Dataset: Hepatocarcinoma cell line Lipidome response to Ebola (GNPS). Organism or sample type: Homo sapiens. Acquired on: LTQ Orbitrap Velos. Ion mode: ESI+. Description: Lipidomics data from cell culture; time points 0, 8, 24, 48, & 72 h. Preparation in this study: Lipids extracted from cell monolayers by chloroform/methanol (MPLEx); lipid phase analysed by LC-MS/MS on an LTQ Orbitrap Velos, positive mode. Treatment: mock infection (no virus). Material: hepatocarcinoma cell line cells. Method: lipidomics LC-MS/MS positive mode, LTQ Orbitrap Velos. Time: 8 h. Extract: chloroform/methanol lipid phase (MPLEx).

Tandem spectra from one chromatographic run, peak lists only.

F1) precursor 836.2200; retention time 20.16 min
(819.211,100)
(817.737,4)
(803.349,4)
(801.086,4)
(787.230,3)
(786.346,2)
(777.597,5)
(776.677,14)
(775.748,3)
(773.740,1)
(749.582,7)
(748.511,4)
(737.926,3)
(729.321,14)
(728.527,2)
(713.159,8)
(699.266,2)
(652.713,2)
(651.616,24)
(629.873,3)
(625.063,1)
(590.607,1)
(589.546,1)
(579.300,3)
(558.368,2)
(553.348,1)
(544.586,1)
(478.530,1)
(465.432,1)
(453.430,1)
(432.241,1)
(355.249,2)
(341.306,2)
(208.066,4)
(185.159,5)
(183.974,38)

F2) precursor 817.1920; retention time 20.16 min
(801.273,6)
(800.480,2)
(799.224,29)
(785.118,32)
(773.716,1)
(758.595,2)
(757.631,6)
(728.909,4)
(727.115,47)
(725.875,2)
(712.110,1)
(711.121,100)
(709.837,1)
(697.089,30)
(675.797,2)
(631.674,5)
(623.041,25)
(609.023,4)
(595.028,2)
(563.151,2)
(549.094,4)
(535.006,3)
(489.089,4)
(475.070,3)
(415.062,2)
(401.045,2)
(355.131,2)
(295.062,1)
(281.131,1)
(221.034,5)

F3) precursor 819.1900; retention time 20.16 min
(803.230,7)
(801.898,3)
(801.166,30)
(799.976,2)
(787.170,36)
(786.346,4)
(760.638,6)
(759.527,22)
(731.013,3)
(729.138,38)
(728.144,6)
(727.132,3)
(713.158,100)
(712.313,16)
(711.203,9)
(699.104,26)
(698.370,3)
(697.234,2)
(678.737,4)
(677.612,9)
(636.598,2)
(635.643,3)
(625.046,19)
(624.099,8)
(623.108,5)
(611.136,3)
(565.239,3)
(564.248,2)
(552.221,2)
(551.014,2)
(550.058,2)
(537.082,2)
(491.109,3)
(417.092,2)
(221.138,4)
(184.193,4)

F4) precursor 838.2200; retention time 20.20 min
(714.828,3)
(713.159,4)
(633.297,3)
(614.638,3)
(584.620,3)
(554.974,3)
(552.175,3)
(548.198,3)
(502.915,4)
(482.551,3)
(462.073,3)
(462.051,3)
(419.859,3)
(346.965,3)
(340.187,3)
(290.857,3)
(226.217,3)
(212.049,3)
(207.998,10)
(206.017,4)
(185.076,14)
(185.025,3)
(184.073,100)
(162.876,3)
(149.063,3)
(124.999,4)

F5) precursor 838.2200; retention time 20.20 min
(822.231,2)
(821.148,100)
(819.911,12)
(805.063,7)
(802.860,2)
(789.319,8)
(788.015,3)
(780.882,4)
(779.870,2)
(778.868,5)
(777.685,8)
(750.753,4)
(749.591,2)
(740.815,5)
(739.677,4)
(731.249,9)
(730.297,2)
(729.078,2)
(721.607,2)
(715.186,6)
(713.278,2)
(701.454,3)
(653.615,75)
(652.688,10)
(631.587,2)
(630.475,2)
(627.398,2)
(583.237,2)
(528.225,2)
(473.412,3)
(422.306,3)
(271.289,2)
(223.264,3)
(208.080,3)
(185.152,4)
(184.126,30)

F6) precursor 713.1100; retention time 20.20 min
(639.898,7)
(629.049,5)
(595.389,5)
(536.970,100)
(535.973,24)
(534.974,17)
(462.951,30)
(461.949,10)
(460.955,7)
(420.990,7)
(408.161,5)
(407.426,4)
(402.982,18)
(401.984,10)
(400.983,13)
(239.095,8)
(225.042,7)
(223.081,9)
(222.084,8)
(221.085,35)
(214.030,5)
(189.992,5)
(189.903,5)
(167.055,11)
(151.042,15)
(150.044,10)
(149.045,76)
(147.066,8)
(137.175,5)
(112.914,4)
(101.098,5)

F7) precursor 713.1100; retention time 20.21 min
(695.616,2)
(694.660,3)
(677.691,2)
(625.076,100)
(624.096,14)
(623.162,6)
(613.621,1)
(583.602,1)
(551.055,38)
(550.128,9)
(549.020,9)
(536.917,9)
(495.452,1)
(491.038,25)
(490.111,9)
(489.136,11)
(477.069,2)
(469.329,2)
(462.983,2)
(417.127,8)
(416.153,2)
(414.989,4)
(402.952,3)
(402.120,2)
(400.984,4)
(357.135,5)
(356.168,2)
(355.135,3)
(283.058,3)
(281.076,3)
(239.073,3)
(225.166,2)
(223.115,4)
(222.129,4)
(221.025,11)
(207.138,2)

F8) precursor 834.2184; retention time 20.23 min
(817.889,1)
(817.102,100)
(815.568,4)
(801.026,7)
(799.106,4)
(785.265,8)
(775.510,14)
(774.535,40)
(773.655,5)
(744.065,1)
(736.655,1)
(727.172,15)
(725.880,1)
(711.165,10)
(697.104,5)
(674.842,1)
(651.647,3)
(650.536,8)
(649.572,3)
(623.108,4)
(534.967,1)
(505.062,3)
(489.139,1)
(431.282,1)
(184.076,12)

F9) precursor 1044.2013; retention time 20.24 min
(1027.888,2)
(1026.973,10)
(1025.946,4)
(1010.022,6)
(1009.107,100)
(1007.466,3)
(1000.774,1)
(995.176,2)
(994.069,3)
(993.106,79)
(985.579,2)
(984.660,3)
(979.212,5)
(959.640,3)
(955.658,3)
(940.809,1)
(937.336,3)
(921.090,3)
(919.300,3)
(913.747,1)
(905.253,14)
(898.727,1)
(891.131,6)
(854.707,1)
(834.684,2)
(833.872,1)
(831.172,3)
(817.047,5)
(807.809,3)
(806.767,3)
(803.027,2)
(785.653,1)
(742.929,1)
(739.934,1)
(683.270,2)
(475.216,1)

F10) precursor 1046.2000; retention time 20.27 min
(1029.384,5)
(1028.653,6)
(1027.642,3)
(1013.226,6)
(1012.309,3)
(1011.244,81)
(999.117,2)
(997.700,3)
(996.936,2)
(995.271,100)
(987.878,2)
(981.243,13)
(961.769,3)
(958.013,1)
(926.677,2)
(923.228,2)
(908.586,2)
(907.084,22)
(905.089,2)
(893.239,14)
(891.208,3)
(858.106,3)
(846.090,1)
(833.524,2)
(819.239,4)
(818.578,4)
(807.823,3)
(806.719,8)
(805.199,6)
(759.205,3)
(743.981,2)
(742.423,2)
(685.337,2)
(670.346,2)
(669.118,2)
(359.173,2)

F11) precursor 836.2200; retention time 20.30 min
(819.123,87)
(817.453,3)
(806.776,3)
(803.208,11)
(801.230,10)
(800.483,7)
(793.613,4)
(787.241,18)
(784.626,3)
(777.633,12)
(776.802,18)
(775.868,6)
(749.691,15)
(738.779,6)
(729.204,15)
(713.239,10)
(699.081,4)
(698.216,5)
(697.150,5)
(652.785,6)
(651.636,34)
(650.616,7)
(629.698,7)
(625.033,5)
(624.211,3)
(611.294,3)
(536.290,4)
(524.334,3)
(507.341,3)
(489.188,3)
(463.022,3)
(443.432,3)
(433.119,4)
(208.019,3)
(185.078,6)
(184.023,100)

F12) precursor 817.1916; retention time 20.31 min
(800.960,5)
(799.209,24)
(785.256,21)
(774.727,2)
(773.786,10)
(773.050,3)
(758.750,43)
(757.671,100)
(729.129,5)
(727.170,36)
(711.219,70)
(710.165,4)
(697.220,19)
(689.286,7)
(688.615,6)
(675.749,13)
(674.640,2)
(663.996,2)
(650.363,3)
(634.717,3)
(633.733,3)
(632.712,3)
(631.750,4)
(623.133,17)
(609.243,3)
(595.157,2)
(563.325,2)
(554.516,2)
(549.164,2)
(535.122,4)
(528.463,3)
(503.723,2)
(489.186,2)
(478.519,8)
(475.156,2)
(221.114,4)

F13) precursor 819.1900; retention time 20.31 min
(803.242,13)
(801.255,43)
(787.128,32)
(766.451,3)
(760.667,28)
(759.636,93)
(758.759,6)
(731.536,3)
(729.235,42)
(728.156,6)
(727.230,9)
(725.761,2)
(713.233,100)
(712.408,26)
(711.260,10)
(699.309,27)
(698.282,6)
(689.582,3)
(678.667,47)
(677.644,65)
(657.238,3)
(635.654,10)
(633.632,3)
(625.165,15)
(624.126,4)
(623.294,6)
(610.950,16)
(558.657,3)
(549.711,3)
(536.076,3)
(519.563,2)
(504.455,2)
(491.342,3)
(405.405,3)
(349.160,3)
(221.165,3)

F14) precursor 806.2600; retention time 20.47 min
(757.211,100)
(756.223,37)
(747.530,96)
(623.546,19)
(535.145,2)
(534.183,1)
(533.261,1)
(311.150,2)
(239.059,4)
(238.079,5)
(237.065,17)

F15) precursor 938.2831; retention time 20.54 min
(742.380,2)
(521.242,2)
(429.089,13)
(415.033,5)
(400.986,2)
(389.416,2)
(371.100,3)
(359.029,44)
(355.070,100)
(341.018,49)
(339.035,2)
(324.985,3)
(319.684,2)
(311.096,4)
(299.062,29)
(285.010,41)
(281.051,30)
(280.797,2)
(266.999,13)
(255.981,2)
(239.096,2)
(237.079,77)
(225.043,13)
(223.064,14)
(221.084,8)
(207.033,3)
(204.023,1)
(184.071,2)
(163.061,4)
(149.045,16)
(147.064,3)
(136.003,1)

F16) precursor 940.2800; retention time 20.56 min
(905.379,31)
(904.717,5)
(891.073,100)
(889.613,7)
(782.686,5)
(653.168,6)
(652.111,5)
(650.988,3)
(577.084,2)
(521.085,8)
(520.227,4)
(519.138,3)
(505.084,5)
(504.253,5)
(503.048,8)
(447.143,12)
(446.210,5)
(445.099,9)
(431.052,52)
(430.078,39)
(429.077,63)
(373.255,8)
(372.093,9)
(371.090,15)
(359.077,3)
(357.069,26)
(356.048,29)
(355.128,43)
(343.112,8)
(342.056,6)
(341.088,13)
(299.226,3)
(282.149,3)
(281.090,7)
(268.963,3)
(267.059,3)

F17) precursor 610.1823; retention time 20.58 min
(489.056,2)
(418.995,5)
(415.037,10)
(400.985,14)
(373.081,1)
(355.070,100)
(344.977,5)
(339.038,1)
(326.966,2)
(299.062,16)
(285.010,26)
(281.051,18)
(266.999,8)
(239.095,11)
(225.043,2)
(221.084,30)
(167.056,2)
(149.045,15)
(147.066,3)

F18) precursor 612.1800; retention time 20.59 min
(420.993,7)
(419.995,4)
(417.035,13)
(416.037,6)
(415.036,5)
(402.982,18)
(401.985,8)
(400.984,7)
(357.068,100)
(356.070,58)
(355.070,74)
(346.974,4)
(344.976,3)
(301.059,11)
(300.062,9)
(299.062,18)
(287.007,19)
(286.010,15)
(285.010,25)
(283.048,13)
(282.052,9)
(281.051,19)
(268.996,6)
(267.999,4)
(266.999,9)
(241.092,6)
(240.095,5)
(239.095,14)
(223.081,14)
(222.085,12)
(221.084,38)
(167.055,5)
(151.042,4)
(150.044,4)
(149.045,27)
(147.066,4)

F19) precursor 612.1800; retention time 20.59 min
(595.223,4)
(594.244,3)
(579.219,9)
(578.193,4)
(491.101,2)
(417.185,2)
(416.122,1)
(373.147,6)
(372.143,5)
(371.128,5)
(357.739,3)
(357.077,100)
(356.129,88)
(355.172,87)
(301.076,1)
(299.023,1)
(285.082,1)
(283.152,4)
(282.109,4)
(281.104,6)
(269.041,1)
(268.022,1)
(267.019,2)
(223.193,2)
(222.134,3)
(221.125,6)

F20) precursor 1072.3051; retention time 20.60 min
(1038.560,95)
(1037.898,82)
(1036.115,6)
(1021.087,6)
(816.476,9)
(815.198,7)
(800.304,6)
(725.285,4)
(578.233,19)
(577.261,5)
(520.198,6)
(519.075,6)
(504.196,50)
(503.127,54)
(446.275,16)
(445.186,21)
(430.255,37)
(429.156,46)
(372.196,4)
(371.142,31)
(358.985,4)
(356.211,37)
(355.204,100)
(342.063,19)
(341.071,36)
(328.054,4)
(326.025,4)
(325.141,6)
(299.088,11)
(284.760,8)
(282.201,11)
(281.041,27)
(269.032,4)
(267.140,12)
(265.112,4)
(249.028,4)

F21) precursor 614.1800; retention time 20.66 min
(419.031,7)
(418.035,8)
(417.034,7)
(404.980,11)
(403.982,9)
(402.982,11)
(359.065,52)
(358.068,54)
(357.068,100)
(356.070,35)
(355.070,23)
(302.058,5)
(301.059,17)
(300.062,9)
(299.063,8)
(289.004,5)
(288.007,9)
(287.006,25)
(286.010,12)
(285.046,5)
(285.009,13)
(284.048,5)
(283.048,18)
(282.051,7)
(281.052,9)
(268.995,8)
(241.091,10)
(240.097,5)
(239.095,9)
(224.082,6)
(223.081,24)
(222.085,15)
(221.084,23)
(151.041,11)
(150.044,5)
(149.045,23)

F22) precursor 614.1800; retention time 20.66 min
(597.259,6)
(595.969,2)
(581.194,11)
(580.007,3)
(419.173,1)
(418.129,1)
(375.161,5)
(374.141,3)
(373.117,5)
(372.172,2)
(371.078,1)
(359.053,65)
(358.072,54)
(357.075,100)
(356.103,31)
(355.080,23)
(301.103,2)
(287.066,1)
(285.110,2)
(284.110,2)
(283.026,6)
(282.084,2)
(281.060,2)
(269.033,2)
(225.075,1)
(224.166,1)
(223.089,4)
(222.082,2)
(221.105,2)

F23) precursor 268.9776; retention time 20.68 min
(268.980,100)
(256.002,2)
(252.970,2)
(251.969,2)
(247.784,2)
(223.167,2)
(178.156,2)
(132.178,1)
(122.051,1)
(106.915,1)
(105.888,1)

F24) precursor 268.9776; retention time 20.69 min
(252.277,7)
(251.147,100)
(209.214,7)
(207.202,10)
(187.167,5)
(181.166,18)
(165.199,16)
(138.916,20)
(123.080,11)
(121.091,11)

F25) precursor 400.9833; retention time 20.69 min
(386.105,48)
(383.266,16)
(382.444,17)
(373.134,2)
(365.400,12)
(354.309,3)
(344.962,5)
(341.235,3)
(327.094,4)
(326.269,12)
(323.309,27)
(322.306,99)
(321.218,100)
(313.926,3)
(312.269,3)
(311.282,17)
(305.289,7)
(300.222,10)
(298.876,3)
(297.214,10)
(296.284,2)
(295.234,24)
(294.161,22)
(293.286,15)
(271.226,2)
(239.106,2)
(237.255,2)
(214.113,3)
(213.044,4)
(200.111,7)
(196.123,2)
(127.070,2)

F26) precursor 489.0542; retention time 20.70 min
(489.058,7)
(440.398,4)
(418.995,51)
(400.984,100)
(318.096,4)
(240.199,4)
(233.156,4)
(149.045,19)
(147.066,6)
(114.843,4)

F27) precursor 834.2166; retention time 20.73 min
(817.908,6)
(817.090,100)
(815.573,7)
(809.666,3)
(808.545,5)
(801.313,4)
(800.699,1)
(798.984,22)
(785.120,7)
(782.641,5)
(775.589,6)
(774.565,23)
(773.737,3)
(745.996,3)
(727.137,16)
(726.232,2)
(711.211,8)
(710.606,1)
(697.102,2)
(650.716,4)
(649.642,1)
(623.116,1)
(578.329,4)
(550.352,2)
(478.411,3)
(184.033,16)

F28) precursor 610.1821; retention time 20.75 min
(489.055,2)
(418.995,6)
(415.037,10)
(400.985,14)
(373.082,1)
(355.070,100)
(344.977,5)
(341.018,1)
(339.039,1)
(326.965,2)
(299.062,16)
(285.010,24)
(281.051,19)
(268.978,1)
(266.999,8)
(239.095,10)
(225.043,2)
(221.084,29)
(167.055,3)
(149.045,15)
(147.066,3)

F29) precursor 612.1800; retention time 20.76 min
(491.059,4)
(420.994,7)
(417.035,13)
(416.037,5)
(415.038,3)
(402.982,21)
(401.985,5)
(400.986,6)
(357.067,100)
(356.070,42)
(355.070,63)
(346.973,3)
(328.965,3)
(301.059,11)
(300.061,7)
(299.062,15)
(287.007,18)
(286.009,10)
(285.010,25)
(283.048,12)
(282.052,7)
(281.051,16)
(268.996,4)
(268.000,3)
(267.000,6)
(241.092,5)
(240.094,4)
(239.095,14)
(223.081,13)
(222.085,10)
(221.084,37)
(167.055,3)
(151.042,4)
(150.043,3)
(149.045,24)
(147.065,3)

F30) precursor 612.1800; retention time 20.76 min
(595.148,6)
(579.293,7)
(578.669,2)
(417.156,1)
(373.193,6)
(372.218,1)
(371.152,3)
(357.114,100)
(356.130,42)
(355.116,59)
(283.162,3)
(282.193,2)
(281.072,4)
(269.070,2)
(267.083,2)
(223.163,2)
(222.079,3)
(221.087,3)

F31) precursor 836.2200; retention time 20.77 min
(820.999,1)
(820.255,2)
(819.279,100)
(818.632,28)
(817.445,5)
(810.750,2)
(808.748,3)
(803.274,7)
(801.275,25)
(799.852,1)
(787.328,7)
(786.516,2)
(777.582,5)
(776.596,10)
(775.893,4)
(749.674,1)
(748.024,2)
(729.313,15)
(728.555,4)
(727.500,4)
(713.196,9)
(712.440,2)
(711.376,2)
(699.290,2)
(651.638,4)
(650.607,1)
(639.219,1)
(625.290,1)
(580.372,1)
(578.259,1)
(506.521,1)
(479.460,1)
(478.485,4)
(446.225,2)
(430.149,1)
(184.056,74)

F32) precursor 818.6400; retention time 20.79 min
(757.466,3)
(729.920,6)
(677.548,42)
(664.020,4)
(576.970,4)
(572.388,4)
(527.334,7)
(526.327,9)
(524.508,4)
(507.369,6)
(506.361,11)
(505.347,9)
(504.345,19)
(293.283,4)
(286.016,3)
(251.866,3)
(187.859,3)
(184.073,100)
(133.840,3)
(97.949,3)

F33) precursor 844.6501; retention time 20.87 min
(833.512,2)
(832.777,1)
(827.104,4)
(809.685,4)
(808.637,2)
(802.864,1)
(801.339,1)
(791.722,1)
(786.785,100)
(785.844,10)
(784.706,2)
(781.454,1)
(770.574,1)
(762.619,1)
(757.025,3)
(703.577,12)
(702.092,4)
(688.690,2)
(683.192,2)
(661.676,1)
(659.715,29)
(658.734,2)
(623.132,2)
(573.523,2)
(562.270,1)
(527.328,4)
(507.438,1)
(504.312,2)

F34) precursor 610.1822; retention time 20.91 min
(489.055,2)
(418.995,5)
(415.036,9)
(400.985,15)
(373.080,1)
(355.070,100)
(344.976,4)
(326.966,2)
(299.062,16)
(285.010,26)
(281.051,19)
(266.999,9)
(239.095,11)
(225.043,3)
(221.084,31)
(167.055,3)
(149.045,16)
(147.066,3)

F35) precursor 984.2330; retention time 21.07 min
(967.961,25)
(966.921,20)
(965.905,35)
(949.427,100)
(948.141,22)
(940.891,11)
(938.475,12)
(933.348,53)
(932.476,19)
(927.976,15)
(926.842,15)
(925.846,14)
(924.772,55)
(899.778,16)
(898.908,14)
(896.066,34)
(894.046,12)
(877.135,14)
(864.618,16)
(854.767,12)
(851.360,11)
(838.908,16)
(834.909,13)
(833.735,12)
(832.753,19)
(816.758,11)
(808.669,24)
(796.754,11)
(702.467,34)
(699.668,17)
(684.342,11)
(674.325,12)
(654.662,11)
(612.396,21)
(603.790,14)
(355.163,14)

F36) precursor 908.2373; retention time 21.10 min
(848.551,1)
(506.360,1)
(429.089,10)
(415.037,3)
(371.101,4)
(359.029,32)
(355.070,100)
(344.977,1)
(341.018,30)
(324.985,1)
(305.980,1)
(299.062,30)
(297.082,3)
(285.010,33)
(283.030,1)
(281.051,33)
(268.980,1)
(266.999,11)
(225.043,13)
(223.064,18)
(221.085,1)
(209.011,1)
(207.033,3)
(167.056,1)
(149.045,9)

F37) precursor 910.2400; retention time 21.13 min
(850.561,4)
(629.552,3)
(504.345,7)
(431.088,9)
(430.091,5)
(429.087,7)
(415.031,6)
(371.103,3)
(361.026,21)
(360.030,13)
(359.028,36)
(357.068,57)
(356.071,51)
(355.070,100)
(343.017,17)
(342.018,18)
(341.017,34)
(301.059,14)
(300.062,13)
(299.062,37)
(287.006,14)
(286.010,15)
(285.010,49)
(283.048,15)
(282.053,10)
(281.051,46)
(268.996,6)
(267.997,4)
(266.999,16)
(226.043,4)
(225.044,20)
(224.064,7)
(223.064,35)
(207.032,6)
(167.055,4)
(149.045,17)

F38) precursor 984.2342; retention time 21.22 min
(966.830,77)
(966.037,45)
(953.634,37)
(949.138,63)
(933.253,61)
(926.642,22)
(924.565,100)
(923.305,66)
(905.835,19)
(894.088,36)
(877.391,19)
(871.541,30)
(864.514,62)
(853.784,30)
(840.682,25)
(812.757,23)
(808.691,47)
(806.417,38)
(800.868,20)
(724.218,18)
(711.249,18)
(703.690,38)
(702.457,19)
(700.043,21)
(698.618,19)
(647.444,21)
(640.497,18)
(624.311,20)
(621.855,22)
(600.321,22)
(567.406,18)
(564.290,21)
(524.542,30)
(519.225,21)
(372.125,21)
(371.173,22)

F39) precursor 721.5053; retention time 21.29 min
(704.493,46)
(703.605,56)
(687.634,21)
(686.040,29)
(668.879,33)
(663.685,53)
(661.574,31)
(660.952,22)
(645.437,15)
(621.009,18)
(606.437,16)
(605.426,41)
(600.094,25)
(597.498,38)
(596.733,100)
(591.372,17)
(588.455,19)
(580.557,46)
(575.560,53)
(565.513,43)
(530.831,61)
(523.254,16)
(519.233,28)
(491.379,41)
(479.336,44)
(429.430,20)
(405.271,29)
(305.312,17)
(288.969,27)
(278.060,16)
(269.227,23)
(255.265,20)
(227.100,17)
(194.922,30)
(184.086,98)
(149.024,17)

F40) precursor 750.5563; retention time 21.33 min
(739.189,1)
(732.474,2)
(731.527,1)
(663.446,13)
(652.658,3)
(651.566,15)
(650.621,1)
(649.734,1)
(626.516,16)
(625.534,23)
(536.643,1)
(476.076,1)
(465.226,2)
(464.371,1)
(387.235,2)
(364.111,2)
(186.114,3)
(185.042,25)
(184.040,100)
